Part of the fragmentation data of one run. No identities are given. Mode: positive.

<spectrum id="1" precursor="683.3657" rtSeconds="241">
<peak_mz>194.118 204.102 266.102 267.108 293.186 303.174 319.203 329.185 391.186 683.367</peak_mz>
<intensity>29 32 93 21 34 63 25 27 100 37</intensity>
</spectrum>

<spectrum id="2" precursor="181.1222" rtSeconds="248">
<peak_mz>91.058 97.070 107.084 123.081 125.056 139.077 139.114 149.038 163.112 181.124</peak_mz>
<intensity>7 10 14 7 6 8 6 11 5 100</intensity>
</spectrum>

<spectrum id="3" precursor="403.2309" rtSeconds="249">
<peak_mz>142.081 149.136 150.094 168.036 193.100 342.211 369.249 401.248 401.331 403.233</peak_mz>
<intensity>8 8 10 8 8 14 16 12 9 100</intensity>
</spectrum>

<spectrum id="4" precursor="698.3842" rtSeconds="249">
<peak_mz>204.103 205.106 236.127 264.125 280.119 303.172 304.173 328.129 373.177 388.258</peak_mz>
<intensity>36 7 11 15 9 100 18 6 9 6</intensity>
</spectrum>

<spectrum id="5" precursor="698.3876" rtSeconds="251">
<peak_mz>133.088 204.103 205.110 254.122 303.171 304.169 407.237 665.341 666.738 698.388</peak_mz>
<intensity>19 42 12 11 100 16 14 13 11 15</intensity>
</spectrum>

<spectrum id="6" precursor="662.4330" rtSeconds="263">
<peak_mz>101.063 143.108 144.110 177.114 253.907 347.194 530.990 645.399 646.416 662.436</peak_mz>
<intensity>7 100 9 8 8 7 7 18 12 96</intensity>
</spectrum>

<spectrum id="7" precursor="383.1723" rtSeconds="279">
<peak_mz>121.102 161.133 239.175 261.145 262.153 321.165 322.169 323.144 381.189 383.169</peak_mz>
<intensity>30 10 6 13 10 29 7 14 100 45</intensity>
</spectrum>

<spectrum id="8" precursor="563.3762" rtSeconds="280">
<peak_mz>86.098 133.086 183.112 187.105 199.039 498.098 511.298 545.337 560.428 563.377</peak_mz>
<intensity>4 5 6 4 4 4 4 4 4 100</intensity>
</spectrum>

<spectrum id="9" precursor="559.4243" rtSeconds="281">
<peak_mz>89.061 99.080 117.090 175.132 233.169 291.225 541.395 542.404 557.300 559.427</peak_mz>
<intensity>27 35 70 72 32 23 100 35 23 53</intensity>
</spectrum>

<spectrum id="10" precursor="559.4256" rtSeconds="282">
<peak_mz>117.089 118.095 175.132 177.119 221.145 233.168 541.393 542.393 557.239 559.427</peak_mz>
<intensity>56 24 68 16 20 22 100 41 16 39</intensity>
</spectrum>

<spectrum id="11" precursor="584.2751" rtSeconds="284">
<peak_mz>201.102 209.106 238.111 241.178 251.120 269.128 282.106 297.126 298.122 578.371</peak_mz>
<intensity>12 22 11 28 13 15 12 100 18 13</intensity>
</spectrum>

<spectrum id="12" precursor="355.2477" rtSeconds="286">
<peak_mz>99.047 109.100 113.096 116.079 119.089 151.125 159.117 296.208 353.223 355.249</peak_mz>
<intensity>17 9 10 11 11 10 10 9 18 100</intensity>
</spectrum>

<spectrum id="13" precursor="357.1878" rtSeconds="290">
<peak_mz>123.047 131.089 147.120 159.114 211.175 313.357 324.876 337.297 355.242 357.190</peak_mz>
<intensity>9 11 9 10 9 9 10 9 12 100</intensity>
</spectrum>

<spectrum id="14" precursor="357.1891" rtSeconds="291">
<peak_mz>95.091 117.072 121.099 187.054 189.179 277.200 283.188 314.031 355.256 357.190</peak_mz>
<intensity>9 10 9 11 8 10 10 9 26 100</intensity>
</spectrum>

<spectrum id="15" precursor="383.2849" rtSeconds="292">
<peak_mz>171.138 172.141 365.255 366.257</peak_mz>
<intensity>100 15 12 4</intensity>
</spectrum>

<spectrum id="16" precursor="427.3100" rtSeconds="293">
<peak_mz>171.139 172.143 409.281 410.280</peak_mz>
<intensity>100 12 15 5</intensity>
</spectrum>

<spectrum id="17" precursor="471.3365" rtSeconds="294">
<peak_mz>133.087 171.139 172.142 453.304 454.309 469.207 471.336</peak_mz>
<intensity>3 100 12 14 4 5 3</intensity>
</spectrum>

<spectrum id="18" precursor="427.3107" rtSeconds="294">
<peak_mz>133.086 171.139 172.142 409.279</peak_mz>
<intensity>3 100 11 15</intensity>
</spectrum>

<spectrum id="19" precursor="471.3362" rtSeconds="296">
<peak_mz>171.138 172.141 453.307 454.308 471.335</peak_mz>
<intensity>100 10 19 6 3</intensity>
</spectrum>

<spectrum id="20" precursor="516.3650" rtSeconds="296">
<peak_mz>89.060 133.086 171.139 172.142 497.332 498.336 514.359</peak_mz>
<intensity>5 4 100 11 18 5 22</intensity>
</spectrum>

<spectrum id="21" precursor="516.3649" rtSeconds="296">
<peak_mz>89.060 133.086 171.139 172.141 497.332 498.335 514.358</peak_mz>
<intensity>5 4 100 9 19 4 23</intensity>
</spectrum>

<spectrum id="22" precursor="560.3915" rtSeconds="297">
<peak_mz>89.060 133.087 171.139 172.143 177.113 541.358 542.363 558.385 560.387</peak_mz>
<intensity>5 6 100 12 3 27 7 56 4</intensity>
</spectrum>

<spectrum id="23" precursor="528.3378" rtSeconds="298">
<peak_mz>171.138 172.143 191.091 466.225 493.299 506.923 511.309 525.238 526.238 528.341</peak_mz>
<intensity>100 19 5 6 10 5 6 10 4 53</intensity>
</spectrum>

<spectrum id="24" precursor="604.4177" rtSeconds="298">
<peak_mz>89.061 133.086 171.139 172.143 585.385 586.387 602.412 604.416</peak_mz>
<intensity>6 7 100 12 16 5 51 3</intensity>
</spectrum>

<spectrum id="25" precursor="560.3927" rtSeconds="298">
<peak_mz>89.059 133.087 171.139 172.142 541.359 542.363 558.386</peak_mz>
<intensity>4 6 100 10 17 5 37</intensity>
</spectrum>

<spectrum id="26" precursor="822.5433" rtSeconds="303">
<peak_mz>89.061 133.088 171.138 172.141 177.110 805.492 806.521 822.547</peak_mz>
<intensity>7 7 100 10 4 5 3 64</intensity>
</spectrum>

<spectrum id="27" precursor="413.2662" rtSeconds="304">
<peak_mz>112.113 135.115 145.102 171.137 177.115 215.175 394.149 411.193 411.248 413.264</peak_mz>
<intensity>4 4 4 7 4 8 4 18 24 100</intensity>
</spectrum>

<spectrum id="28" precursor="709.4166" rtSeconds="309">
<peak_mz>269.153 326.157 355.268 411.252 412.255 413.261 414.283 429.266</peak_mz>
<intensity>4 3 5 100 32 14 3 5</intensity>
</spectrum>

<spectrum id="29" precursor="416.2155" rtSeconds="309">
<peak_mz>119.086 120.090 129.054 135.081 281.140 391.142</peak_mz>
<intensity>100 13 5 25 6 7</intensity>
</spectrum>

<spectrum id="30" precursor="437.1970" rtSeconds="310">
<peak_mz>243.123 259.006 376.142 391.168 405.164 409.160 412.126 418.230 433.156 437.191</peak_mz>
<intensity>11 11 13 13 28 10 17 11 12 100</intensity>
</spectrum>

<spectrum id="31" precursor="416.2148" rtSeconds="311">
<peak_mz>107.088 119.086 120.089 135.080 147.063 161.137 221.156 281.134 391.149 409.153</peak_mz>
<intensity>6 100 12 13 5 5 6 5 8 6</intensity>
</spectrum>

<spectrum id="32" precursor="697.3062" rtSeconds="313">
<peak_mz>167.108 255.169 280.173 514.581 517.236 577.249 637.300 694.335 695.426 697.300</peak_mz>
<intensity>9 12 10 10 20 12 19 9 11 100</intensity>
</spectrum>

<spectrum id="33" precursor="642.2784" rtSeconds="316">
<peak_mz>199.152 330.212 519.256 521.238 581.247 582.255 639.287 639.336 640.321 642.284</peak_mz>
<intensity>51 35 33 70 62 46 62 52 27 100</intensity>
</spectrum>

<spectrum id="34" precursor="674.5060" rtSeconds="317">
<peak_mz>117.090 175.133 233.173 291.215 330.216 357.147 359.147 657.476 658.477 674.510</peak_mz>
<intensity>24 22 17 11 19 15 10 27 12 100</intensity>
</spectrum>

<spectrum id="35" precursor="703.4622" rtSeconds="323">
<peak_mz>261.187 337.253 338.252 355.264 356.269 357.152 357.282 373.278 375.296 405.156</peak_mz>
<intensity>20 52 14 100 37 26 41 72 16 16</intensity>
</spectrum>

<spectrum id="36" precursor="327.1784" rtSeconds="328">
<peak_mz>85.110 92.058 131.082 171.015 208.065 267.188 285.295 298.127 325.171 327.182</peak_mz>
<intensity>16 9 9 12 13 14 11 10 13 100</intensity>
</spectrum>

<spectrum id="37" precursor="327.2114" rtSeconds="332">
<peak_mz>85.065 91.055 97.070 109.102 151.109 185.030 190.122 195.043 199.041 327.215</peak_mz>
<intensity>5 4 4 4 3 8 5 5 6 100</intensity>
</spectrum>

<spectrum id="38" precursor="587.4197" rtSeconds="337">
<peak_mz>89.060 133.086 199.170 200.174 569.389 570.392 587.418</peak_mz>
<intensity>4 5 100 12 20 6 17</intensity>
</spectrum>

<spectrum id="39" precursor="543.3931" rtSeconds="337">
<peak_mz>89.060 199.170 200.173 525.363 526.369 543.395</peak_mz>
<intensity>4 100 12 15 5 7</intensity>
</spectrum>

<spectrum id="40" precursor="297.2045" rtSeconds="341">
<peak_mz>83.080 149.021 164.062 167.037 204.095 227.052 237.188 261.227 295.219 297.203</peak_mz>
<intensity>5 8 6 7 7 6 5 7 8 100</intensity>
</spectrum>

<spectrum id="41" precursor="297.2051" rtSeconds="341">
<peak_mz>81.071 84.082 99.081 137.132 162.139 259.030 275.155 277.212 291.170 297.201</peak_mz>
<intensity>16 9 9 12 7 11 9 7 8 100</intensity>
</spectrum>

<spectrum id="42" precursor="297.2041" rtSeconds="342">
<peak_mz>127.113 155.076 161.060 177.160 185.149 257.238 267.180 275.161 295.194 297.203</peak_mz>
<intensity>9 11 14 14 10 12 10 10 13 100</intensity>
</spectrum>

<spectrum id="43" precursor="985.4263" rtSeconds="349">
<peak_mz>217.102 297.204 371.167 385.179 423.276 925.407 926.426 981.456 983.449 985.436</peak_mz>
<intensity>18 17 24 29 16 20 17 17 90 100</intensity>
</spectrum>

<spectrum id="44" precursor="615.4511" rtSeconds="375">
<peak_mz>89.060 133.086 227.201 228.204 597.422 598.424 615.451</peak_mz>
<intensity>4 6 100 15 16 5 18</intensity>
</spectrum>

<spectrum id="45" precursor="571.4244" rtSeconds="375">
<peak_mz>89.060 133.086 227.201 228.204 553.394 554.398 571.425</peak_mz>
<intensity>4 4 100 14 14 4 9</intensity>
</spectrum>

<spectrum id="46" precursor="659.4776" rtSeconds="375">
<peak_mz>89.060 133.086 227.201 228.205 641.448 642.450 659.477</peak_mz>
<intensity>5 6 100 16 9 3 15</intensity>
</spectrum>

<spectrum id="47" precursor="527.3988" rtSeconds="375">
<peak_mz>89.060 133.087 227.201 228.205 509.369 510.372 527.397</peak_mz>
<intensity>3 3 100 14 13 3 5</intensity>
</spectrum>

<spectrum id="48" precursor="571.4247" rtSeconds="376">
<peak_mz>89.060 133.086 227.201 228.205 553.395 554.398 571.425</peak_mz>
<intensity>4 5 100 15 20 6 13</intensity>
</spectrum>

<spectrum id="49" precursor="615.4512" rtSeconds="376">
<peak_mz>89.060 133.086 227.202 228.205 597.421 598.424 615.452</peak_mz>
<intensity>5 5 100 15 11 4 12</intensity>
</spectrum>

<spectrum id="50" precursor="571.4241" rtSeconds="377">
<peak_mz>89.060 133.087 227.202 228.205 553.394 554.398 571.424</peak_mz>
<intensity>4 4 100 16 14 5 10</intensity>
</spectrum>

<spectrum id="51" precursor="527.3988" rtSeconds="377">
<peak_mz>133.086 227.201 228.205 509.369 510.372 527.398</peak_mz>
<intensity>3 100 14 16 5 5</intensity>
</spectrum>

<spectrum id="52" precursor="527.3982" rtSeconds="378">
<peak_mz>227.201 228.204 509.369 510.372 527.400</peak_mz>
<intensity>100 15 15 4 5</intensity>
</spectrum>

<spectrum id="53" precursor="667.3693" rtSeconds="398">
<peak_mz>131.084 133.087 227.201 325.280 547.324 605.375 607.348 608.351 665.392 667.367</peak_mz>
<intensity>7 9 22 10 17 9 23 7 17 100</intensity>
</spectrum>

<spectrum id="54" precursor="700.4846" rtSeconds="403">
<peak_mz>87.043 133.085 175.111 177.112 227.202 228.203 697.390 698.389 698.453 700.489</peak_mz>
<intensity>20 12 6 11 100 20 22 10 10 85</intensity>
</spectrum>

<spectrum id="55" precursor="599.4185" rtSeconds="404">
<peak_mz>89.059 133.085 227.201 228.205 599.422</peak_mz>
<intensity>3 4 100 20 10</intensity>
</spectrum>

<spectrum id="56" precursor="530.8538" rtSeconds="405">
<peak_mz>89.059 131.070 133.087 255.233 256.237 276.160 375.203 519.849 528.375 529.300</peak_mz>
<intensity>12 6 9 100 10 6 6 8 7 91</intensity>
</spectrum>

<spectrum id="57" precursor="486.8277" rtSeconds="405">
<peak_mz>89.060 133.085 211.210 233.226 255.232 256.235 413.254 413.298 485.275 485.312</peak_mz>
<intensity>11 10 5 9 100 22 5 6 24 10</intensity>
</spectrum>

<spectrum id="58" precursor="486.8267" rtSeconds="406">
<peak_mz>89.058 95.087 133.085 211.208 212.209 233.231 255.232 256.237 485.273 486.820</peak_mz>
<intensity>9 7 11 13 7 7 100 15 26 5</intensity>
</spectrum>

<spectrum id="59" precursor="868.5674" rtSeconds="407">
<peak_mz>133.087 255.231 256.237 257.239 864.537 864.613 865.540 865.625 866.624 868.568</peak_mz>
<intensity>2 10 11 4 1 5 2 3 1 100</intensity>
</spectrum>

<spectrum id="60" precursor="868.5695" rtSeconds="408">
<peak_mz>89.060 177.113 255.232 256.235 257.241 639.347 864.614 865.621 866.583 868.567</peak_mz>
<intensity>3 1 8 10 3 2 7 2 1 100</intensity>
</spectrum>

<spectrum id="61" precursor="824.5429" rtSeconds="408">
<peak_mz>133.086 255.232 256.235 257.237 595.329 820.526 820.595 821.590 824.543</peak_mz>
<intensity>2 9 9 3 2 2 7 3 100</intensity>
</spectrum>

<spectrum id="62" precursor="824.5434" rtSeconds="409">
<peak_mz>89.060 255.233 256.236 257.237 595.336 820.593 821.588 824.542</peak_mz>
<intensity>2 9 10 4 2 7 3 100</intensity>
</spectrum>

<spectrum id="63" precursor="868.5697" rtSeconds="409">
<peak_mz>133.087 255.233 256.234 257.240 639.357 864.619 865.567 865.619 866.578 868.569</peak_mz>
<intensity>4 9 8 5 3 9 1 3 2 100</intensity>
</spectrum>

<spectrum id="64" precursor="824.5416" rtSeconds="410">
<peak_mz>255.232 256.238 257.240 595.335 820.594 821.599 822.546 824.543</peak_mz>
<intensity>9 6 3 3 6 2 2 100</intensity>
</spectrum>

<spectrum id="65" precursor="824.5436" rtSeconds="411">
<peak_mz>133.087 177.107 255.236 256.237 257.237 595.325 820.603 821.600 822.596 824.542</peak_mz>
<intensity>2 2 8 6 3 3 5 2 1 100</intensity>
</spectrum>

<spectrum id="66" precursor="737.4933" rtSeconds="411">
<peak_mz>735.487 737.495</peak_mz>
<intensity>100 10</intensity>
</spectrum>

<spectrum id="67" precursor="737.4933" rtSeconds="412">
<peak_mz>735.487 737.493</peak_mz>
<intensity>100 10</intensity>
</spectrum>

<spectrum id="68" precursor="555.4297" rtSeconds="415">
<peak_mz>89.060 255.232 256.236 537.399 538.403 555.429</peak_mz>
<intensity>3 100 16 13 5 6</intensity>
</spectrum>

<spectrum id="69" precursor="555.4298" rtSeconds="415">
<peak_mz>89.060 133.086 255.232 256.236 537.399 538.403 555.430</peak_mz>
<intensity>3 3 100 17 21 7 10</intensity>
</spectrum>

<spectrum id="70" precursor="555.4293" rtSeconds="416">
<peak_mz>133.087 255.232 256.236 537.399 538.403 555.430</peak_mz>
<intensity>3 100 16 15 4 6</intensity>
</spectrum>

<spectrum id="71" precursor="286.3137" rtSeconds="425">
<peak_mz>83.088 99.119 148.084 240.229 284.153 284.294 286.310</peak_mz>
<intensity>10 12 5 7 14 5 100</intensity>
</spectrum>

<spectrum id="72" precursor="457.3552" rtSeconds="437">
<peak_mz>133.077 168.027 193.088 246.202 261.259 307.261 325.273 441.340 455.334 457.352</peak_mz>
<intensity>4 5 4 5 4 12 4 3 6 100</intensity>
</spectrum>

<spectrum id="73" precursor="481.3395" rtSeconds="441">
<peak_mz>89.060 124.088 133.087 177.112 219.119 221.137 283.264 284.266 479.343 479.384</peak_mz>
<intensity>8 4 11 13 5 7 100 17 19 5</intensity>
</spectrum>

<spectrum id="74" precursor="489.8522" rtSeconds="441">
<peak_mz>89.058 133.089 171.138 177.114 239.197 255.236 273.255 283.263 284.264 488.290</peak_mz>
<intensity>15 8 7 9 6 7 7 100 12 8</intensity>
</spectrum>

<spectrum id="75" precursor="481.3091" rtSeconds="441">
<peak_mz>89.059 133.087 221.140 239.240 283.263 284.267 285.274 309.192 479.342 481.308</peak_mz>
<intensity>10 16 7 8 97 21 9 5 5 100</intensity>
</spectrum>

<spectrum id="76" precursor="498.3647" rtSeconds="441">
<peak_mz>89.058 123.116 133.081 283.264 284.267 479.392 492.334 495.334 495.569 496.817</peak_mz>
<intensity>15 4 5 100 20 7 9 10 9 5</intensity>
</spectrum>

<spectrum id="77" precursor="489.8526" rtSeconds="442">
<peak_mz>85.103 89.061 95.088 131.073 239.238 283.263 284.272 362.222 487.359 488.294</peak_mz>
<intensity>11 20 11 9 13 100 29 9 17 29</intensity>
</spectrum>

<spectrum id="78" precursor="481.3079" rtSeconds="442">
<peak_mz>89.060 133.085 144.079 166.096 177.113 254.148 283.263 284.267 479.335 481.306</peak_mz>
<intensity>8 15 4 3 3 3 77 13 3 100</intensity>
</spectrum>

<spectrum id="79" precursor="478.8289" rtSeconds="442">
<peak_mz>81.070 83.084 133.088 177.114 188.108 239.235 240.241 283.264 284.267 470.812</peak_mz>
<intensity>5 4 14 3 5 7 4 100 18 4</intensity>
</spectrum>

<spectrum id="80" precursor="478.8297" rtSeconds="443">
<peak_mz>85.100 89.061 98.982 133.086 239.238 255.233 283.264 284.266 470.323 470.820</peak_mz>
<intensity>5 15 8 11 7 5 100 15 5 7</intensity>
</spectrum>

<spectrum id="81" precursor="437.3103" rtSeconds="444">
<peak_mz>98.985 113.134 115.079 133.084 214.253 219.186 239.238 283.264 284.268 435.304</peak_mz>
<intensity>61 9 9 12 11 11 15 100 23 18</intensity>
</spectrum>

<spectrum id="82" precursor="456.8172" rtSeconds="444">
<peak_mz>89.060 95.106 121.104 133.081 232.130 239.238 283.262 284.270 445.836 454.819</peak_mz>
<intensity>14 8 7 18 13 21 100 14 8 8</intensity>
</spectrum>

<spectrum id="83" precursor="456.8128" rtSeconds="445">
<peak_mz>89.060 95.087 133.082 235.147 283.264 285.268 313.206 329.187 395.867 448.805</peak_mz>
<intensity>14 17 13 8 100 7 12 9 7 8</intensity>
</spectrum>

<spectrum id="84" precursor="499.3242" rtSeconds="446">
<peak_mz>123.121 124.085 133.085 177.110 261.255 283.261 436.355 492.337 497.346 499.324</peak_mz>
<intensity>3 3 4 3 5 13 3 3 5 100</intensity>
</spectrum>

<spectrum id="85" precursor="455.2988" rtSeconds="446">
<peak_mz>98.985 111.114 116.071 136.125 163.152 176.986 199.115 283.267 392.326 455.300</peak_mz>
<intensity>17 9 13 9 9 10 9 21 9 100</intensity>
</spectrum>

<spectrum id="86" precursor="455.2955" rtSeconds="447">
<peak_mz>84.082 89.063 155.012 239.115 283.262 295.222 307.259 416.249 453.424 455.297</peak_mz>
<intensity>5 12 6 8 6 5 12 4 7 100</intensity>
</spectrum>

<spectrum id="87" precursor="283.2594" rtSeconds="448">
<peak_mz>109.099 116.973 125.097 141.950 163.114 165.168 199.177 239.123 241.886 283.262</peak_mz>
<intensity>7 8 6 13 6 8 11 9 10 100</intensity>
</spectrum>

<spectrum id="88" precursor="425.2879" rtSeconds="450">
<peak_mz>157.100 187.058 229.131 277.160 284.262 286.274 420.447 423.356 425.290</peak_mz>
<intensity>2 5 2 3 2 4 3 3 100</intensity>
</spectrum>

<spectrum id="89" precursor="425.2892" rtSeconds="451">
<peak_mz>106.092 216.128 235.115 255.109 324.921 360.381 422.373 423.322 423.347 425.284</peak_mz>
<intensity>5 5 5 5 4 5 6 4 9 100</intensity>
</spectrum>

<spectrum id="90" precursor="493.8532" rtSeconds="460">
<peak_mz>89.059 117.092 133.086 177.112 188.104 283.265 284.270 322.250 477.380 485.337</peak_mz>
<intensity>8 8 13 6 5 100 22 5 13 5</intensity>
</spectrum>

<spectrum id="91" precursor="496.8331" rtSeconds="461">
<peak_mz>117.092 133.085 177.111 221.138 283.266 284.267 373.217 494.564 495.333 496.827</peak_mz>
<intensity>9 13 17 9 70 16 9 100 38 18</intensity>
</spectrum>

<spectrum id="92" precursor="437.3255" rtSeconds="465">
<peak_mz>98.985 103.039 116.993 207.068 288.850 351.904 377.228 379.782 417.276 437.325</peak_mz>
<intensity>44 2 4 3 2 4 2 2 2 100</intensity>
</spectrum>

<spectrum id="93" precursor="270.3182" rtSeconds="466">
<peak_mz>83.946 85.103 161.113 171.138 233.182 266.808 270.316</peak_mz>
<intensity>5 14 5 4 4 5 100</intensity>
</spectrum>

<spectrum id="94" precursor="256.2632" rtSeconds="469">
<peak_mz>82.077 201.130 240.149 252.911 256.265</peak_mz>
<intensity>5 5 4 9 100</intensity>
</spectrum>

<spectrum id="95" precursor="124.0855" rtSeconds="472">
<peak_mz>81.068 83.061 124.087</peak_mz>
<intensity>5 14 100</intensity>
</spectrum>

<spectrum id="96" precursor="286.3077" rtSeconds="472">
<peak_mz>85.101 141.159 175.060 211.150 233.219 267.197 268.304 284.296 284.332 286.309</peak_mz>
<intensity>6 10 7 8 7 7 7 7 11 100</intensity>
</spectrum>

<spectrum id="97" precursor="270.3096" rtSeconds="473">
<peak_mz>81.069 86.096 254.319 255.137</peak_mz>
<intensity>80 100 90 80</intensity>
</spectrum>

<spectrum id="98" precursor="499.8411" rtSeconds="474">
<peak_mz>90.064 135.117 171.136 175.150 215.053 250.138 268.332 311.294 394.761 497.344</peak_mz>
<intensity>14 10 13 12 13 10 11 100 11 46</intensity>
</spectrum>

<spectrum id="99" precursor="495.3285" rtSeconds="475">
<peak_mz>87.045 89.060 133.088 177.114 309.187 311.295 312.297 313.312 484.837 495.324</peak_mz>
<intensity>5 12 23 11 3 83 22 4 4 100</intensity>
</spectrum>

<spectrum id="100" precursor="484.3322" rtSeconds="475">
<peak_mz>115.115 130.062 133.085 166.093 267.272 311.292 351.220 400.394 481.250 481.347</peak_mz>
<intensity>8 7 10 16 19 100 8 7 8 8</intensity>
</spectrum>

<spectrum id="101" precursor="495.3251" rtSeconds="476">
<peak_mz>85.101 89.060 131.071 133.085 177.110 254.145 311.296 312.300 351.201 495.323</peak_mz>
<intensity>2 8 2 14 8 2 55 14 2 100</intensity>
</spectrum>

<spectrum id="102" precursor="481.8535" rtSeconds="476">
<peak_mz>89.060 133.091 239.148 267.265 269.292 311.294 312.301 463.402 479.264 480.287</peak_mz>
<intensity>21 8 16 12 7 100 15 41 20 11</intensity>
</spectrum>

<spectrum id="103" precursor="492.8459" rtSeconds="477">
<peak_mz>89.060 98.980 99.119 133.085 134.090 177.117 267.264 310.312 311.297 312.300</peak_mz>
<intensity>12 7 10 8 7 14 7 6 100 37</intensity>
</spectrum>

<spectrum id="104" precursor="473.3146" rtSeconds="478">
<peak_mz>133.088 166.089 177.102 267.261 283.174 311.252 311.295 312.300 471.327 473.308</peak_mz>
<intensity>19 9 8 8 9 13 86 24 9 100</intensity>
</spectrum>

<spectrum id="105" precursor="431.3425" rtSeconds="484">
<peak_mz>87.047 98.979 198.990 207.104 229.016 267.171 311.228 311.297 312.294 429.276</peak_mz>
<intensity>12 15 8 8 11 18 8 100 12 21</intensity>
</spectrum>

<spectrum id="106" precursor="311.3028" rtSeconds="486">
<peak_mz>97.103 130.126 182.033</peak_mz>
<intensity>100 87 69</intensity>
</spectrum>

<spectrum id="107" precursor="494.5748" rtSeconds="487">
<peak_mz>98.982 123.116 184.072 202.105 242.284 283.259 311.293 312.306 376.357 410.307</peak_mz>
<intensity>18 15 14 16 16 14 100 13 20 14</intensity>
</spectrum>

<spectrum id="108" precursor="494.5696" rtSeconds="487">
<peak_mz>102.088 109.109 122.069 173.020 213.123 229.053 311.297 377.344 457.388 494.568</peak_mz>
<intensity>3 3 3 3 3 4 6 3 3 100</intensity>
</spectrum>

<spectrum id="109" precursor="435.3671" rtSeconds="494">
<peak_mz>95.084 98.984 116.994 197.018 229.003 247.013 269.811 311.294 312.298 433.314</peak_mz>
<intensity>5 100 11 7 9 5 8 80 24 5</intensity>
</spectrum>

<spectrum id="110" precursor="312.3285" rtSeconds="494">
<peak_mz>111.077 121.064 167.104 191.147 251.111 270.280 271.325 281.080 312.330</peak_mz>
<intensity>6 8 7 6 6 18 6 6 100</intensity>
</spectrum>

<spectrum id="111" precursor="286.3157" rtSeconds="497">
<peak_mz>170.068 175.009 258.281 284.300 286.313</peak_mz>
<intensity>10 10 9 12 100</intensity>
</spectrum>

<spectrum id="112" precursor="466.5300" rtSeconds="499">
<peak_mz>151.148 161.127 177.119 223.115 239.151 282.810 302.139 347.232 445.267 466.526</peak_mz>
<intensity>9 7 9 7 7 9 7 7 8 100</intensity>
</spectrum>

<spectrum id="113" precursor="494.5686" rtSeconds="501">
<peak_mz>97.097 98.985 110.110 184.047 242.290 283.142 308.121 475.393 477.797 494.565</peak_mz>
<intensity>2 6 2 2 2 2 2 3 2 100</intensity>
</spectrum>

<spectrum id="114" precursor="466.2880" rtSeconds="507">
<peak_mz>89.062 135.124 181.060 201.131 228.238 276.136 356.203 423.342 464.423 466.293</peak_mz>
<intensity>40 65 47 44 44 44 43 51 58 100</intensity>
</spectrum>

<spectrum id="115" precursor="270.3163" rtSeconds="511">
<peak_mz>85.100 109.054 109.102 127.147 228.266 270.318</peak_mz>
<intensity>4 4 4 4 2 100</intensity>
</spectrum>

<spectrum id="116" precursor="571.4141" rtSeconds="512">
<peak_mz>81.030 115.113 173.152 175.132 185.135 300.291 568.570 569.399 569.579 571.412</peak_mz>
<intensity>17 54 17 15 16 17 24 100 22 17</intensity>
</spectrum>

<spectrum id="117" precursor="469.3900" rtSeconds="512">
<peak_mz>133.079 162.131 267.148 342.280 380.309 466.534 467.331 467.502 467.537 469.386</peak_mz>
<intensity>6 7 6 7 6 76 13 27 26 100</intensity>
</spectrum>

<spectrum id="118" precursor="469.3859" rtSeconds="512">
<peak_mz>165.075 466.299 466.503 466.540 467.152 467.321 467.431 467.510 467.542 469.386</peak_mz>
<intensity>4 13 27 37 4 11 5 14 26 100</intensity>
</spectrum>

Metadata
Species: Homo sapiens
Mass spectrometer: maXis
Study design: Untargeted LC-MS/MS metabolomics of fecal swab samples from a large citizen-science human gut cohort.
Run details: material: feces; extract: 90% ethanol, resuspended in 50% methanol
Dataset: AmericanGut3K dataset
